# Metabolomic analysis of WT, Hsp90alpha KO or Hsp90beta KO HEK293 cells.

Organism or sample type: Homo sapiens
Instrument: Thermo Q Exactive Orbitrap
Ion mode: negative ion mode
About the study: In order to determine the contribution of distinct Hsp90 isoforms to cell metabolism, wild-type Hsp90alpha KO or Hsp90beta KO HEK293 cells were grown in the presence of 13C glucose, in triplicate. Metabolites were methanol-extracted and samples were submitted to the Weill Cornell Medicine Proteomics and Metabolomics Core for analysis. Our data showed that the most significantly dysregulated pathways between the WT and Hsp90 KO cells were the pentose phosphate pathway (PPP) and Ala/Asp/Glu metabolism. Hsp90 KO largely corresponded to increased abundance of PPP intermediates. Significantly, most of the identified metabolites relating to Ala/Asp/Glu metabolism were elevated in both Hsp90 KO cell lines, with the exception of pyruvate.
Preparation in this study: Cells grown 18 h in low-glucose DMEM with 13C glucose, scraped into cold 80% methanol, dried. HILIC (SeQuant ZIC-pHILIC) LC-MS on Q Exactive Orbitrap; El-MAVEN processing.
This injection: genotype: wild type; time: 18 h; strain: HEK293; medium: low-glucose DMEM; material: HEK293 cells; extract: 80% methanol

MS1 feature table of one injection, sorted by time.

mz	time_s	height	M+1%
100.040	451	8.3e4	-
270.039	451	6.2e4	-
450.102	451	5.4e4	-
292.140	451	5.3e4	-
470.039	451	5.3e4	-
130.042	451	5.2e4	-
477.066	451	4.7e4	-
281.988	451	4.2e4	-
292.053	451	4.0e4	-
116.051	451	3.9e4	-
288.005	451	3.1e4	-
155.002	452	3.0e5	-
312.050	452	1.8e5	-
264.022	452	7.5e4	-
150.023	452	6.1e4	-
221.025	452	4.2e4	-
148.052	452	3.9e4	-
167.010	452	2.9e4	-
133.052	453	3.8e4	-
215.994	453	3.2e4	-
219.077	454	8.5e4	-
218.020	454	6.9e4	-
215.033	454	5.5e4	-
199.072	454	4.6e4	-
331.094	454	3.6e4	-
454.062	454	3.3e4	-
298.160	456	1.2e5	-
306.058	456	9.5e4	-
133.014	456	4.3e4	-
242.065	457	1.5e5	-
245.039	457	6.1e4	-
318.051	457	3.8e4	-
181.062	457	3.5e4	-
325.065	458	1.4e5	-
260.057	458	7.9e4	-
119.039	458	4.4e4	-
155.002	460	2.8e5	-
301.021	460	5.6e4	-
315.096	460	4.6e4	-
407.068	460	4.3e4	-
324.068	460	4.0e4	-
130.015	460	3.3e4	-
192.034	461	1.1e5	-
328.039	461	6.7e4	-
171.015	461	5.2e4	-
164.058	461	4.2e4	-
224.023	461	3.2e4	-
111.009	462	1.1e5	-
152.035	462	8.2e4	-
172.031	462	7.7e4	-
187.001	462	6.3e4	-
157.012	462	6.1e4	-
92.030	462	6.0e4	-
215.129	462	3.3e4	-
188.056	462	3.1e4	-
283.041	463	7.9e4	-
283.068	463	5.9e4	-
148.980	463	4.9e4	-
194.906	463	4.6e4	-
215.103	463	4.0e4	-
264.057	465	1.4e5	-
219.603	465	1.2e5	-
392.047	465	7.2e4	-
98.531	465	5.6e4	-
280.034	466	2.6e5	-
207.058	466	2.0e5	-
231.036	466	1.6e5	-
146.983	466	1.3e5	-
185.076	466	1.0e5	-
359.027	466	1.0e5	-
286.051	466	8.7e4	-
313.053	466	7.3e4	-
300.112	466	7.0e4	-
332.027	466	6.6e4	-
457.731	466	6.5e4	-
463.011	466	6.5e4	-
389.037	466	6.4e4	-
130.042	466	5.6e4	-
126.998	466	5.5e4	-
176.620	466	5.2e4	-
193.009	466	5.1e4	-
129.642	466	2.8e4	-
277.024	467	2.6e5	-
187.042	467	2.4e5	-
190.052	467	2.2e5	-
143.991	467	1.7e5	-
219.611	467	1.7e5	-
125.001	467	1.6e5	-
310.045	467	1.6e5	-
95.199	467	1.5e5	-
146.082	467	1.4e5	-
86.160	467	1.2e5	-
674.433	467	1.1e5	-
219.606	467	1.1e5	-
71.014	467	1.0e5	-
208.663	467	9.9e4	-
93.039	467	9.8e4	-
291.057	467	9.1e4	-
740.086	467	7.7e4	-
134.025	467	6.2e4	-
186.045	467	6.1e4	-
193.062	467	5.8e4	-
100.065	467	3.9e4	-
82.261	467	3.1e4	-
80.830	467	3.0e4	-
338.998	467	3.0e4	-
130.061	467	2.9e4	-
182.066	468	3.8e5	-
83.431	468	2.0e5	-
129.017	468	1.9e5	-
261.047	468	1.6e5	-
307.035	468	1.4e5	-
381.009	468	1.3e5	-
219.626	468	8.6e4	-
313.039	468	8.4e4	-
294.067	468	7.6e4	-
132.027	468	7.1e4	-
174.002	468	6.4e4	-
220.022	468	6.3e4	-
316.061	468	6.0e4	-
493.978	468	5.8e4	-
425.331	468	3.5e4	-
204.041	468	3.0e4	-
92.039	470	2.0e5	14
89.030	470	1.7e5	-
253.031	470	1.5e5	-
250.024	470	1.5e5	-
305.023	470	1.3e5	-
111.009	470	1.2e5	-
219.616	470	1.2e5	-
119.947	470	9.5e4	-
208.667	470	9.2e4	-
217.012	470	8.5e4	-
198.518	470	7.3e4	-
211.020	470	6.2e4	-
100.067	470	5.7e4	-
328.984	470	5.3e4	-
96.657	470	4.8e4	-
92.023	470	4.6e4	-
815.780	470	4.1e4	-
103.659	470	2.9e4	-
89.046	471	2.8e5	-
89.029	471	2.2e5	-
219.621	471	1.7e5	-
246.981	471	1.3e5	-
92.057	471	1.2e5	-
198.523	471	9.2e4	-
345.015	471	6.5e4	-
256.041	471	5.9e4	-
411.019	471	5.7e4	-
356.965	471	5.6e4	-
387.026	471	5.3e4	-
117.075	472	3.9e5	-
162.023	472	1.4e5	-
329.017	472	1.2e5	-
198.514	472	9.2e4	-
234.046	472	8.3e4	-
365.031	472	8.2e4	-
362.037	472	7.6e4	-
740.057	472	6.9e4	-
674.408	473	9.7e4	-
274.962	473	7.7e4	-
134.895	473	7.5e4	-
186.992	473	7.2e4	-
117.929	473	5.7e4	-
301.980	473	5.3e4	-
119.039	473	4.9e4	-
222.937	473	4.8e4	-
228.049	475	6.3e4	-
259.036	475	6.1e4	-
281.248	475	3.8e4	-
132.012	475	3.7e4	-
149.056	476	2.7e5	-
263.012	476	9.6e4	-
89.033	476	8.4e4	-
229.083	476	6.1e4	-
101.036	476	3.7e4	-
174.030	476	3.5e4	-
356.064	477	9.0e4	-
90.031	477	6.8e4	-
340.086	477	5.5e4	-
231.095	477	5.4e4	-
133.014	477	4.0e4	-
386.074	477	3.5e4	-
104.035	477	3.3e4	-
139.017	478	6.4e4	-
304.071	478	5.7e4	-
135.945	478	4.5e4	-
182.046	478	4.0e4	-
148.052	478	3.7e4	-
288.094	478	3.7e4	-
412.007	478	3.4e4	-
226.083	478	3.1e4	-
420.074	480	5.8e4	-
174.077	480	4.6e4	-
178.973	480	4.4e4	-
169.051	480	3.9e4	-
280.978	480	3.5e4	-
166.994	480	3.5e4	-
178.051	480	3.4e4	-
